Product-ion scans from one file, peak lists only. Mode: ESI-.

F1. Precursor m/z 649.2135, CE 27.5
91.0176/104
108.0202/36
123.0440/299
148.0520/62
152.0103/47
163.0756/32
167.0340/1000
168.0373/36

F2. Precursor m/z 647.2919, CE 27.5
59.0125/832
71.0125/570
85.0282/306
89.0232/171
101.0232/307
113.0233/246
399.2390/146
543.2812/1000
544.2820/157
561.2916/848

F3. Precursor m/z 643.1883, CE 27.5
59.0124/94
132.0207/233
134.0363/108
160.0157/862
175.0392/1000
176.0426/56
193.0499/125
337.0930/51
601.1771/58
643.1833/144

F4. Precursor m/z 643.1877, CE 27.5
59.0125/88
132.0206/221
134.0364/121
160.0157/796
175.0392/1000
176.0428/72
193.0497/131
337.0930/42
583.1644/46
601.1772/50

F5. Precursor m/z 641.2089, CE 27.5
59.0125/91
71.0125/65
75.0073/104
85.0280/123
99.0074/88
101.0595/703
113.0233/189
249.0611/92
351.1296/1000
352.1314/108

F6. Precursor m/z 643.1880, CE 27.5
59.0125/169
132.0207/189
134.0363/783
160.0157/818
175.0392/1000
193.0499/710
337.0925/227
541.1555/277
559.1660/292
601.1769/316

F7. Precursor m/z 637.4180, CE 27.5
116.0705/418
129.1024/107
144.1019/295
182.1055/81
225.1604/744
325.2130/1000
326.2169/77
343.2248/87
424.2811/75
442.2908/184

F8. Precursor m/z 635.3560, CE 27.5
69.8818/56
78.9577/222
152.9949/271
171.1017/1000
172.1059/37
227.0317/40
253.2166/229
399.1423/836
400.1447/43
635.3558/198

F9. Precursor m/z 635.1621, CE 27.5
59.0124/126
61.9871/332
69.0333/1000
71.0124/122
85.0282/129
96.9588/111
97.0284/231
99.0076/284
153.0183/115
185.0083/801

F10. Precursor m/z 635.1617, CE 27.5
55.0176/36
69.0333/1000
95.0126/32
97.0283/223
99.0076/260
141.0183/88
165.0189/23
185.0084/702
186.0120/24
223.0606/31

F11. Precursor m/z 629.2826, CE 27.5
88.0391/974
146.0601/490
152.0710/92
199.0968/118
209.1174/102
211.1336/114
388.1876/1000
389.1908/125
432.2137/793
433.2158/119

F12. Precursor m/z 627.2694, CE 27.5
61.9871/83
71.0126/61
79.9561/159
80.9639/549
94.9797/117
152.9856/49
164.9855/107
225.0071/173
357.0619/51
627.2689/1000

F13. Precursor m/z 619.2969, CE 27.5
59.0125/573
71.0125/191
73.0282/56
85.0282/102
89.0231/70
96.9588/73
101.0233/105
113.0233/65
575.3069/1000
576.3098/174

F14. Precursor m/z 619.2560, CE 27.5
416.1629/125
459.1824/1000
460.1862/166
473.1982/147
518.1957/399
532.2112/68
533.2190/857
534.2227/133
587.2289/73
619.2558/575

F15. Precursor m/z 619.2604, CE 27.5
59.0125/1000
71.0126/661
85.0283/732
87.0078/300
89.0232/426
101.0232/450
113.0230/338
143.0336/225
161.0447/287
533.2592/277

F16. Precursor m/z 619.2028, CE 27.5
93.0333/379
137.0234/1000
138.0266/36
148.0520/49
163.0754/31

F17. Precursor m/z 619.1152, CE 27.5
57.0333/174
85.0282/1000
111.0077/142
121.0284/135
129.0182/345
139.0028/113
147.0291/153
153.0549/103
191.0191/247
197.0450/233

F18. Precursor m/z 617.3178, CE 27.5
59.0125/30
83.0489/30
163.1115/31
171.1018/1000
172.1052/51
209.1177/876
210.1210/64
227.1283/122
235.0820/34
253.0924/84

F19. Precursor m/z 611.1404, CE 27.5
109.0283/127
125.0234/648
137.0235/267
139.0391/138
165.0184/156
167.0340/161
179.0341/129
219.0655/110
305.0666/1000
306.0700/101

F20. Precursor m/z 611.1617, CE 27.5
93.0333/733
123.0076/239
137.0234/1000
138.0315/259
153.0547/173
166.9977/187
182.0212/560
197.0448/715
473.1297/783
611.1617/248

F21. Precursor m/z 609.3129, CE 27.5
59.0125/288
71.0125/255
85.0282/105
89.0231/97
101.0232/164
113.0233/67
271.0244/61
300.0285/93
447.2591/189
609.3132/1000

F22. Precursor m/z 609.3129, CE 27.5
59.0125/288
71.0125/255
85.0282/105
89.0231/97
101.0232/164
113.0233/67
271.0244/61
300.0285/93
447.2591/189
609.3132/1000

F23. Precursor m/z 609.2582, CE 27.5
71.0125/65
78.9846/61
79.9560/85
80.9639/631
94.9796/156
148.9905/58
152.9852/56
164.9854/112
225.0069/176
609.2578/1000

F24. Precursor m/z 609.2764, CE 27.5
59.0125/929
71.0126/538
89.0233/460
101.0231/241
113.0230/204
271.0242/432
300.0278/856
301.0327/321
549.2556/1000
550.2532/192

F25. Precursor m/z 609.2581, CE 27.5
61.9870/108
71.0125/71
79.9560/109
80.9639/632
94.9796/147
148.9904/56
152.9852/51
164.9853/106
225.0069/150
609.2579/1000

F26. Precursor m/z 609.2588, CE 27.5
61.9870/74
71.0125/75
78.9846/59
79.9561/109
80.9639/672
94.9796/140
148.9905/52
164.9854/101
225.0069/144
609.2582/1000

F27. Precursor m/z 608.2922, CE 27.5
61.9870/1000
80.9639/36

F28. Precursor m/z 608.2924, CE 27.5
61.9870/1000
80.9639/35

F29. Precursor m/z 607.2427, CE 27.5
61.9870/375
71.0125/81
78.9845/73
79.9560/158
80.9639/748
94.9796/157
148.9904/61
164.9855/114
225.0068/125
607.2429/1000

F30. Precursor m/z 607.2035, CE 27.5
80.9639/29
91.0176/88
108.0205/31
123.0441/297
148.0520/23
152.0107/30
167.0341/1000
168.0375/42
443.1193/26

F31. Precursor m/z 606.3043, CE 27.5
60.9917/160
78.9577/91
88.0028/28
88.9867/1000
89.0231/168
277.2168/40
346.0563/51

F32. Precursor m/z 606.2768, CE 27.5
61.9870/1000
79.9560/23
80.9639/102
94.9796/28
225.0068/22

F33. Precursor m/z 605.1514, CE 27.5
55.0175/30
69.0333/1000
72.9919/23
95.0126/28
97.0283/211
99.0076/260
141.0184/67
185.0084/690
186.0125/25
223.0610/28

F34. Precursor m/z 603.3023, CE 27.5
59.0125/42
60.9916/64
78.9579/82
87.0074/45
88.0028/114
88.9868/418
89.0231/1000
96.9589/71
152.9950/56
171.1014/35

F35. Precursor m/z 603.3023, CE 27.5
59.0124/24
60.9916/30
87.0075/73
88.0027/66
88.9867/132
89.0231/1000

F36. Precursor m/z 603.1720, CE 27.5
59.0125/131
133.0649/122
135.0441/941
192.0057/99
219.0656/110
261.0766/368
395.0402/112
397.1291/1000
398.1345/131
427.1390/206

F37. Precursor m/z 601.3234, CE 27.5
87.0075/1000
88.0027/125
277.2172/58

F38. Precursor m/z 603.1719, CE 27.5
59.0125/590
71.0125/411
85.0282/352
101.0232/309
125.0234/1000
135.0441/346
153.0184/528
161.0447/201
397.1290/336
561.2926/214

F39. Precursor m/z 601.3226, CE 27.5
59.0125/587
71.0125/541
87.0076/156
89.0232/564
101.0232/267
113.0232/249
119.0339/215
179.0553/202
277.2173/1000
341.1089/449

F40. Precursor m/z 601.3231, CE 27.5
59.0125/419
71.0125/509
87.0075/605
89.0232/384
101.0232/283
113.0233/380
179.0554/202
277.2173/1000
291.2329/251
341.1089/507

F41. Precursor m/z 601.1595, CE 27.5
59.0124/88
79.9561/145
160.0157/85
175.0393/101
283.0977/134
311.0925/435
325.1078/73
326.1156/388
341.1396/271
601.1597/1000

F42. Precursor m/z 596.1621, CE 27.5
166.0271/68
191.0349/68
193.0864/163
235.0970/217
385.1268/84
395.1157/73
413.1240/1000
414.1265/127
443.1342/241
533.1654/143

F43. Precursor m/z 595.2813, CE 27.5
61.9870/95
71.0125/67
78.9846/61
79.9560/107
80.9639/687
94.9796/164
121.0285/122
164.9854/119
225.0070/161
595.2778/1000

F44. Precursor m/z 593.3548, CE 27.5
59.0125/1000
61.9871/191
71.0125/253
85.0283/149
101.0233/126
113.0233/81
125.0236/76
489.3423/571
490.3455/102
507.3562/239

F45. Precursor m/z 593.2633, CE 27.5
71.0125/57
78.9846/47
79.9560/319
80.9639/578
94.9796/136
148.9903/52
164.9854/99
225.0069/130
295.2278/45
593.2631/1000

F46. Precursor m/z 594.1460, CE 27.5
61.9871/113
121.0284/85
163.0389/94
261.0768/159
383.1132/81
411.1085/1000
412.1116/150
441.1191/91
531.1509/927
532.1542/115

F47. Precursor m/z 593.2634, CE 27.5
71.0125/59
78.9845/54
79.9560/222
80.9639/629
94.9796/144
148.9903/66
152.9854/61
164.9854/107
225.0069/182
593.2631/1000

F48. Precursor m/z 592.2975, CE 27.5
61.9870/1000
71.0126/20
79.9561/46
80.9639/173
94.9796/36
164.9854/30
225.0068/35

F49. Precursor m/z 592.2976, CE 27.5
61.9870/1000
80.9639/79
94.9798/21
121.0286/20
225.0079/23

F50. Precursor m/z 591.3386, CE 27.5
59.0125/1000
61.9870/556
71.0124/182
85.0282/166
101.0231/145
119.0490/173
163.0389/150
487.3272/673
488.3275/104
505.3371/253

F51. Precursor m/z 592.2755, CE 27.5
61.9870/1000
80.9639/37
529.2803/28
533.2440/33

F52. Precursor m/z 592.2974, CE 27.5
61.9870/1000
71.0125/22
79.9560/42
80.9639/193
94.9796/48
164.9854/26
225.0072/43

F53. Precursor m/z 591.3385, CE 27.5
59.0125/1000
61.9869/85
71.0125/234
85.0281/162
101.0234/111
113.0234/107
160.0155/130
175.0397/93
487.3270/457
505.3366/177

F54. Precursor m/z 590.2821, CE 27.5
61.9870/1000
79.9561/21
80.9639/112
94.9798/25
164.9856/22
225.0074/24

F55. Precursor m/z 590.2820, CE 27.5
61.9870/1000
71.0125/36
78.9847/20
79.9560/52
80.9639/263
94.9795/57
134.9748/21
148.9909/21
164.9854/54
225.0073/63

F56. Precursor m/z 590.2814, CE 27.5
61.9870/1000
71.0125/276
75.0073/122
78.9577/163
85.0284/144
113.0232/165
277.2175/456
279.2322/148
527.2858/828
528.2885/163

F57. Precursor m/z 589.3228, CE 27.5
59.0125/263
61.9870/68
71.0125/62
143.1068/79
209.1175/57
235.1698/158
253.0927/249
275.2014/242
293.2121/1000
294.2153/111

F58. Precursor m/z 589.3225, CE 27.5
75.0074/1000

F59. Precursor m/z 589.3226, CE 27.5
75.0074/1000

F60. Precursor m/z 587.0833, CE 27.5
61.9870/624
116.9276/186
125.0232/195
133.0284/227
135.0440/192
151.0027/483
284.0320/241
285.0402/1000
301.0346/328
421.0569/191

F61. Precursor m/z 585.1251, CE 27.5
69.0332/32
117.0335/60
134.0363/609
149.0234/115
149.0599/56
164.0470/96
193.0499/1000
194.0533/58
208.0372/28
223.0607/238

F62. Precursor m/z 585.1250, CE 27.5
61.9870/53
69.0333/47
121.0284/96
134.0364/256
147.0442/51
149.0235/653
164.0471/489
193.0500/249
223.0607/1000
224.0642/62

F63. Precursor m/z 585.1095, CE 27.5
57.0332/186
85.0283/1000
111.0075/205
121.0286/186
129.0183/551
139.0027/253
173.0086/133
197.0448/375
198.0158/271
213.0400/342

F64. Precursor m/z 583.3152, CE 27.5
71.0125/92
78.9848/79
79.9561/121
80.9638/809
94.9796/182
148.9906/50
152.9854/56
164.9853/138
225.0066/159
583.3154/1000

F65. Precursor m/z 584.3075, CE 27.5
61.9870/1000
78.9578/106
115.9196/23
116.9274/23
152.9948/38
196.8944/30
197.8945/26
255.2326/31
584.3011/42

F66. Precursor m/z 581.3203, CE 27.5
61.9870/1000
279.2332/25

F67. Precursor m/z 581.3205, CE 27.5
61.9870/1000

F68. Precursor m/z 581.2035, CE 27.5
85.0282/132
117.0335/203
119.0491/844
145.0285/488
151.0027/58
163.0391/1000
166.0262/87
177.0548/60
181.0496/64
581.2030/352

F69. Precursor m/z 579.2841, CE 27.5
71.0125/75
78.9846/54
79.9560/88
80.9639/621
94.9796/144
148.9906/42
152.9854/55
164.9853/120
225.0069/124
579.2841/1000

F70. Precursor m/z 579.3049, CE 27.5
61.9870/1000
277.2171/21

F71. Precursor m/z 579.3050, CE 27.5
61.9870/1000

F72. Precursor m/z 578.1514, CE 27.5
133.0284/100
309.0406/79
323.0557/87
365.1028/109
367.1180/78
395.1133/1000
396.1167/134
425.1244/201
515.1556/611
516.1586/110

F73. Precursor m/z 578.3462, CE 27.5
59.0125/216
78.9578/203
80.9639/189
94.9796/41
168.0425/33
224.0689/90
279.2328/1000
280.2363/99
504.3098/594
505.3137/108

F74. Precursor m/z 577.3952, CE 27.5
59.0125/1000
80.9638/150
89.0235/78
91.0387/538
299.0433/80
307.3003/452
351.2892/247
369.3022/265
425.3278/354
443.3355/297

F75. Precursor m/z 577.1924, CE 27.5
59.0125/22
93.0333/351
137.0234/1000
138.0268/44
148.0521/38

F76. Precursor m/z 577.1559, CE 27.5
72.9918/260
85.0282/140
93.0333/510
119.0491/1000
137.0234/602
149.0235/85
163.0392/708
439.1243/162
457.1350/167
577.1559/234

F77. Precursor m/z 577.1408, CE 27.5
83.0125/140
123.0441/220
125.0234/259
167.0341/362
209.0450/507
239.0558/153
251.0558/1000
281.0666/646
311.0771/192
371.0982/170

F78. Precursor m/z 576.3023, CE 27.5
61.9870/1000

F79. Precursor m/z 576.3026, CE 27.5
61.9870/1000
71.0126/35
78.9577/96
79.9560/57
80.9639/352
94.9796/73
164.9854/57
196.8944/30
225.0067/56
379.2854/80

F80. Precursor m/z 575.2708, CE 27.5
59.0125/1000
71.0125/655
85.0282/570
87.0075/382
89.0232/357
101.0232/626
113.0233/315
143.0340/254
161.0446/324
533.2603/297

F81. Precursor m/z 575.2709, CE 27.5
59.0125/1000
71.0125/569
73.0282/210
83.0125/79
85.0282/153
89.0232/471
101.0232/428
113.0233/358
119.0339/189
161.0446/126

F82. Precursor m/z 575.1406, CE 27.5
69.0333/1000
85.0282/71
96.9588/74
97.0284/212
99.0075/249
141.0183/75
151.0032/46
178.9976/56
185.0084/574
381.0731/44

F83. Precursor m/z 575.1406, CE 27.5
69.0333/1000
85.0282/71
96.9588/74
97.0284/212
99.0075/249
141.0183/75
151.0032/46
178.9976/56
185.0084/574
381.0731/44

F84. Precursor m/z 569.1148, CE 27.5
57.0332/149
85.0282/1000
111.0077/146
121.0284/120
129.0183/428
147.0289/116
153.0550/91
173.0083/122
197.0448/256
327.0721/84

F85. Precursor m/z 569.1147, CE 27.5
57.0332/151
85.0282/1000
111.0076/110
121.0284/172
129.0183/511
147.0289/102
153.0548/144
173.0082/89
197.0448/364
265.0715/87

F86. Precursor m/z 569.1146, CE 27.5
57.0332/138
85.0282/1000
111.0076/123
121.0284/153
129.0183/476
147.0289/116
153.0547/135
173.0082/120
197.0448/357
265.0717/92

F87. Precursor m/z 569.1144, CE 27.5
57.0332/157
85.0282/1000
111.0076/121
121.0284/197
129.0182/458
147.0289/104
153.0547/142
173.0083/107
197.0448/334
265.0715/81

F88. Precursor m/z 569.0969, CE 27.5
96.9589/204
151.0027/189
167.0163/1000
168.0196/58
192.9956/82
319.0277/95
329.0700/216
417.0863/106
481.0808/485
569.0967/236

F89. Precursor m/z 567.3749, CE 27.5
59.0125/764
61.9870/1000
71.0126/317
73.0282/84
85.0283/164
101.0231/235
113.0231/137
161.0443/115
507.3538/868
508.3565/203

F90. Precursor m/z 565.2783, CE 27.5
59.0125/554
61.9870/663
78.9579/264
117.0338/301
119.0492/1000
145.0282/434
152.9951/176
163.0388/519
293.2135/280
565.2825/274

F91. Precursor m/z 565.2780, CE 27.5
78.9577/1000
96.9684/267
403.2254/198
404.2292/22
565.2782/395

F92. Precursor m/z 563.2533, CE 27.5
71.0125/90
78.9846/75
79.9560/119
80.9639/816
94.9796/171
148.9905/68
164.9855/136
225.0069/148
265.2172/180
563.2527/1000

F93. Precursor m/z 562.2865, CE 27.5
59.0125/25
61.9870/1000
78.9577/25
80.9640/86
121.0283/95
179.0342/87

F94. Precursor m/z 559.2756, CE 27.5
59.0125/471
61.9870/108
71.0125/205
73.0281/141
101.0230/150
119.0490/227
163.0390/184
311.2226/287
515.2863/1000
516.2900/176

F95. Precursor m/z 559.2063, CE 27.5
71.0125/80
78.9847/53
79.9560/96
80.9639/628
94.9796/145
125.0234/76
148.9903/64
164.9854/137
225.0069/212
559.2070/1000

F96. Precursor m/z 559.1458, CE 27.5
55.0176/43
69.0333/1000
70.0365/26
95.0127/27
97.0283/228
99.0075/250
141.0184/70
160.0158/31
175.0394/52
185.0083/664

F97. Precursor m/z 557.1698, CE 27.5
85.0280/45
96.9591/56
113.0231/41
120.9954/1000
125.0232/42
169.0135/36
218.0225/36
233.0451/81
459.4600/36
503.7542/34

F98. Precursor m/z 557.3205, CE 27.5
61.9870/1000
80.9639/26
82.9597/24
255.2325/25

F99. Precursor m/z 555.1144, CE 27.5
69.0333/28
117.0335/66
134.0363/730
135.0394/34
149.0598/70
178.0263/41
193.0499/1000
194.0532/61

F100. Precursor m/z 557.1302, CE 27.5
55.0176/43
59.0125/32
69.0332/1000
70.0366/25
95.0127/36
97.0283/205
99.0076/258
141.0185/70
185.0083/524
186.0114/28

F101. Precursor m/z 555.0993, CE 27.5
59.0124/356
71.0125/355
85.0281/565
113.0234/538
299.0210/431
315.0139/359
329.0655/843
330.0355/397
345.0610/946
505.0992/1000

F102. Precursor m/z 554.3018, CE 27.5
78.9578/224
79.9560/32
80.9639/177
94.9799/36
168.0423/43
224.0690/98
279.2329/1000
280.2366/104
504.3098/666
505.3131/95

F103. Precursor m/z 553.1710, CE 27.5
119.0491/1000
120.0525/40
123.0076/37
151.0027/269
152.9947/33
163.0392/721
164.0428/43
166.0263/439
181.0499/543
182.0533/30

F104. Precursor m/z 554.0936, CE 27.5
59.0125/105
61.9870/896
78.9577/218
119.0493/98
177.0178/122
255.0298/813
256.0363/153
283.0248/1000
284.0312/319
491.1016/121

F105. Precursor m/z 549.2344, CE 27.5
59.0126/48
71.0125/60
85.0282/36
133.0285/357
135.0441/104
137.0234/37
161.0235/1000
162.0268/57
179.0339/53
549.2319/706

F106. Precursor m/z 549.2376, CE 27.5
61.9870/154
80.9639/902
94.9796/210
119.0491/388
152.9943/173
163.0394/234
164.9857/160
199.1332/361
225.0067/178
549.2341/1000

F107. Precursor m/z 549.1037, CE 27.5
119.0491/48
121.0284/1000
122.0317/41
163.0393/26
165.0184/553
166.0216/27
181.0650/27
197.0601/21
417.0984/24
549.1036/259

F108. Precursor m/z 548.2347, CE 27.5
59.0125/388
61.9870/1000
71.0125/54
193.0863/145
219.0658/101
221.0811/82
247.0611/104
341.1027/82
351.0873/85
355.0671/95

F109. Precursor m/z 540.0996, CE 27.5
69.0332/103
121.0284/72
207.0294/127
314.0436/73
329.0663/114
357.0616/1000
358.0661/126
387.0718/120
477.1035/719
478.1075/128

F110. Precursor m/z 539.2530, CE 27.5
71.0125/73
78.9846/59
79.9560/107
80.9639/697
94.9796/165
148.9906/60
152.9855/50
164.9854/109
225.0069/134
539.2531/1000

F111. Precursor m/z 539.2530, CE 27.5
71.0125/75
78.9846/74
79.9560/96
80.9639/738
94.9796/172
148.9904/64
164.9855/134
225.0071/161
241.2167/70
539.2531/1000

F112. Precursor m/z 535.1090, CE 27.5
57.0332/99
59.0125/86
83.0126/121
125.0233/1000
149.0234/99
151.0027/148
153.0183/619
160.0156/87
175.0392/104
463.1243/87

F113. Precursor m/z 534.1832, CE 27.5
59.0125/709
61.9870/1000
71.0125/314
73.0282/253
83.0125/116
85.0282/123
89.0231/118
101.0232/402
113.0235/125
165.0914/103

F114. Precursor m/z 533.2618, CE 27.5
59.0125/560
61.9870/181
71.0126/186
73.0281/172
85.0282/95
101.0232/105
285.2067/402
413.1136/124
489.2702/1000
490.2743/173

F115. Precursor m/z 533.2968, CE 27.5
57.0332/25
59.0125/223
71.0125/226
73.0282/65
83.0126/42
85.0282/118
89.0232/79
101.0232/149
113.0233/79
533.2967/1000

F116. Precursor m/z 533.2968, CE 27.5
59.0125/214
71.0125/217
73.0282/64
83.0126/39
85.0282/109
89.0231/71
101.0232/131
113.0233/66
161.0233/31
533.2969/1000

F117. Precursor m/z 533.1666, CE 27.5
59.0125/128
71.0125/107
83.0126/128
135.0441/940
149.0598/118
235.0608/74
277.0718/289
413.1241/1000
414.1272/152
443.1345/303

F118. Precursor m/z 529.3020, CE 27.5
59.0125/96
89.0232/75
101.0233/91
121.1011/81
171.1018/286
195.1385/72
253.0925/373
275.2015/253
293.2122/1000
294.2158/117

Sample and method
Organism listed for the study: Cyperus rotundus
Mass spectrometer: Q Exactive
Project: Reference metabolome of Cyperus rotundus, several tissues, redundant spectra removed
